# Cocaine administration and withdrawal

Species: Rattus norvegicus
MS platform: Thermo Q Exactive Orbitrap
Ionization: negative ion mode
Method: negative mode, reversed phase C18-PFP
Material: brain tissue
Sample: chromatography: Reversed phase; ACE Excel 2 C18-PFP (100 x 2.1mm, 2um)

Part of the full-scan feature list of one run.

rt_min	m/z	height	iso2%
2.24	414.2	4.9e4	-
2.25	608.0	4.3e4	12
2.26	249.1	2.6e5	1
2.26	499.1	6.5e4	8
2.27	176.0	7.6e4	-
2.28	423.2	9.5e4	6
2.29	194.1	5.0e5	1
2.36	122.0	5.4e4	-
2.38	389.2	9.9e4	9
2.39	269.2	4.7e4	11
2.44	231.1	8.1e4	-
2.50	380.1	1.2e5	4
2.57	309.1	1.1e5	8
2.60	414.1	1.0e5	8
2.62	225.2	5.8e4	-
2.64	389.1	7.4e5	8
2.64	194.1	7.7e4	-
2.66	422.0	4.8e4	-
2.72	446.2	1.6e5	9
2.72	815.0	5.6e4	12
2.72	828.1	4.0e4	-
2.73	414.1	1.3e6	4
2.73	828.9	3.2e5	9
2.73	814.8	5.9e4	11
2.73	851.1	4.7e4	-
2.73	355.2	4.0e4	-
2.74	187.0	1.1e5	7
2.75	378.1	3.9e4	-
2.76	400.1	1.2e5	6
2.81	265.1	5.2e4	-
2.83	739.0	3.9e4	-
2.86	337.2	5.0e4	-
2.88	200.0	1.4e6	1
2.88	396.9	8.4e5	-
2.88	419.1	1.4e5	-
2.88	821.0	9.3e4	-
2.88	421.1	6.0e4	-
2.88	818.9	5.9e4	-
2.88	336.1	5.4e4	-
2.88	823.0	5.3e4	23
2.88	620.2	4.3e4	-
2.89	198.1	4.3e6	-
2.89	398.9	4.7e5	20
2.89	471.1	1.8e5	8
2.89	618.2	5.1e4	-
2.89	841.0	4.0e4	-
2.89	319.1	3.9e4	10
2.89	181.1	3.9e4	-
2.90	396.2	1.1e5	-
2.90	302.2	6.0e4	-
2.91	736.1	1.0e5	-
2.91	443.9	5.3e4	-
2.92	537.0	1.2e5	11
2.92	898.0	8.1e4	-
2.92	900.0	4.0e4	22
2.92	783.1	4.0e4	16
2.93	360.1	5.6e5	-
2.93	245.1	4.6e5	2
2.93	605.9	1.8e5	-
2.93	491.1	7.4e4	9
2.93	607.9	7.1e4	-
2.93	721.0	2.7e5	-
2.93	362.1	1.9e5	4
2.93	722.9	1.9e5	20
2.94	743.1	5.2e4	-
2.94	745.1	4.3e4	-
2.99	736.0	7.4e4	-
3.00	255.1	7.2e5	2
3.00	750.9	2.7e5	16
3.00	375.1	4.6e4	-
3.01	528.3	1.1e5	6
3.01	726.0	6.5e4	15
3.02	350.1	1.3e5	7
3.02	471.2	5.4e4	10
3.07	265.1	1.2e6	5
3.07	530.9	2.9e5	12
3.08	558.7	4.7e4	-
3.09	293.1	1.5e5	8
3.12	242.0	8.6e5	-
3.12	244.0	8.1e5	1
3.12	486.8	2.8e5	-
3.12	484.8	1.5e5	-
3.12	488.8	1.3e5	6
3.12	226.1	1.1e5	-
3.12	509.0	7.2e4	-
3.13	486.1	8.8e4	-
3.14	528.3	2.4e5	7
3.27	337.1	1.6e5	3
3.27	675.1	4.6e4	11
3.40	935.3	4.5e4	-
3.40	720.6	4.4e4	-
3.46	895.2	4.3e5	-
3.46	866.7	5.7e4	-
3.49	329.2	6.6e4	5
3.53	723.3	1.3e5	-
3.53	964.6	5.8e4	-
3.54	774.1	7.3e4	-
3.60	451.4	1.3e5	5
3.60	513.1	7.6e4	11
3.76	997.8	6.2e4	-
